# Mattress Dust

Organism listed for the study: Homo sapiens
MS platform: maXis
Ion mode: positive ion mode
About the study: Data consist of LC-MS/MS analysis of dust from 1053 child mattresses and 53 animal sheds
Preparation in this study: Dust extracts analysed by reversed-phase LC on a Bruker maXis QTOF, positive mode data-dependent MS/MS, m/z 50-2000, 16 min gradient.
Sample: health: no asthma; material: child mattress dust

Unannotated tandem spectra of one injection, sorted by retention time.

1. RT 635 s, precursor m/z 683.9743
1) 133.0872 100
2) 144.0764 60
3) 166.0891 53
4) 177.1127 63
5) 188.1033 45
6) 377.2161 35

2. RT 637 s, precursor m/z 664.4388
1) 133.0857 4
2) 144.0757 5
3) 166.0864 4
4) 177.1090 5
5) 188.1023 4
6) 221.1367 2
7) 265.1686 2
8) 336.7604 2
9) 377.2157 3
10) 421.2452 2
11) 422.2456 2
12) 661.4811 2
13) 664.4391 100

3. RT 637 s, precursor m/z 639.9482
1) 133.0863 87
2) 144.0758 58
3) 155.1000 22
4) 166.0898 100
5) 175.0954 23
6) 177.1103 61
7) 188.1036 44
8) 221.1374 30
9) 265.1617 23
10) 333.1859 41
11) 336.2523 25
12) 377.2154 50
13) 421.2457 37
14) 499.3594 24
15) 513.3717 22
16) 515.3596 21
17) 569.3346 22

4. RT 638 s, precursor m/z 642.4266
1) 89.0596 1
2) 133.0858 2
3) 144.0782 5
4) 166.0875 1
5) 177.1112 4
6) 188.1018 2
7) 210.1151 2
8) 221.1360 1
9) 289.1606 1
10) 333.1821 1
11) 377.2145 3
12) 419.2220 1
13) 421.2428 2
14) 463.2449 1
15) 613.3410 1
16) 642.4254 100

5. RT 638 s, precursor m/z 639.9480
1) 133.0861 53
2) 144.0754 59
3) 166.0896 97
4) 177.1107 100
5) 188.1029 58
6) 210.1114 36
7) 221.1403 44
8) 232.1266 37
9) 265.1669 24
10) 287.1414 27
11) 333.1859 20
12) 377.2151 51
13) 421.2417 25
14) 441.3036 22
15) 457.3070 21
16) 463.2523 22

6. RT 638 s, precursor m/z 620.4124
1) 133.0874 5
2) 144.0774 2
3) 166.0910 4
4) 177.1123 3
5) 178.1208 2
6) 188.1033 2
7) 232.1312 3
8) 377.2143 2
9) 421.2402 2
10) 613.3375 2
11) 617.4482 2
12) 618.3939 2
13) 620.4116 100

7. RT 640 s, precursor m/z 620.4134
1) 133.0849 3
2) 144.0752 4
3) 166.0879 3
4) 177.1120 6
5) 188.1034 1
6) 221.1378 3
7) 333.1874 2
8) 375.2005 1
9) 377.2188 3
10) 421.2431 1
11) 443.3003 1
12) 463.2549 1
13) 569.3170 1
14) 573.3962 1
15) 613.3387 2
16) 620.4098 100

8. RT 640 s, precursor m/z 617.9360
1) 122.0650 19
2) 133.0868 69
3) 144.0750 98
4) 155.0943 18
5) 166.0879 61
6) 175.0964 20
7) 177.1120 91
8) 188.0979 41
9) 210.1136 26
10) 221.1383 48
11) 289.1583 19
12) 333.1852 45
13) 375.1902 20
14) 376.1943 20
15) 377.2148 56
16) 391.1920 18
17) 419.2234 18
18) 421.2359 38
19) 499.3590 23
20) 613.3381 31
21) 615.4434 100

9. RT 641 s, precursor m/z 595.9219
1) 133.0849 100
2) 144.0754 74
3) 155.1004 14
4) 166.0874 76
5) 177.1109 98
6) 188.1046 21
7) 210.1136 16
8) 221.1380 35
9) 265.1580 13
10) 309.1858 20
11) 333.1877 24
12) 375.1965 15
13) 377.2126 50
14) 421.2407 40
15) 457.3152 15
16) 463.2574 16
17) 485.3286 21
18) 499.3680 15
19) 507.2784 15
20) 513.3701 15
21) 525.2903 13
22) 569.3059 23

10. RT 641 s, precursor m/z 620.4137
1) 144.0780 3
2) 166.0883 4
3) 177.1109 4
4) 188.0983 2
5) 421.2326 2
6) 620.4098 100

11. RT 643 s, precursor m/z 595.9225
1) 133.0852 80
2) 144.0746 85
3) 166.0890 84
4) 177.1118 100
5) 188.0986 56
6) 210.1153 27
7) 305.1460 31
8) 333.1837 59
9) 377.2091 83
10) 421.2384 65
11) 499.3499 36
12) 569.3057 50

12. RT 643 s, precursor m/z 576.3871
1) 133.0858 3
2) 144.0742 5
3) 166.0885 5
4) 177.1094 4
5) 221.1356 2
6) 232.1303 2
7) 282.2817 1
8) 295.3045 2
9) 333.1909 2
10) 375.1973 3
11) 377.2137 2
12) 421.2429 2
13) 465.2654 1
14) 485.3431 1
15) 499.3565 2
16) 513.3840 1
17) 525.2902 2
18) 543.3842 2
19) 569.3124 4
20) 570.3234 1
21) 576.3851 100
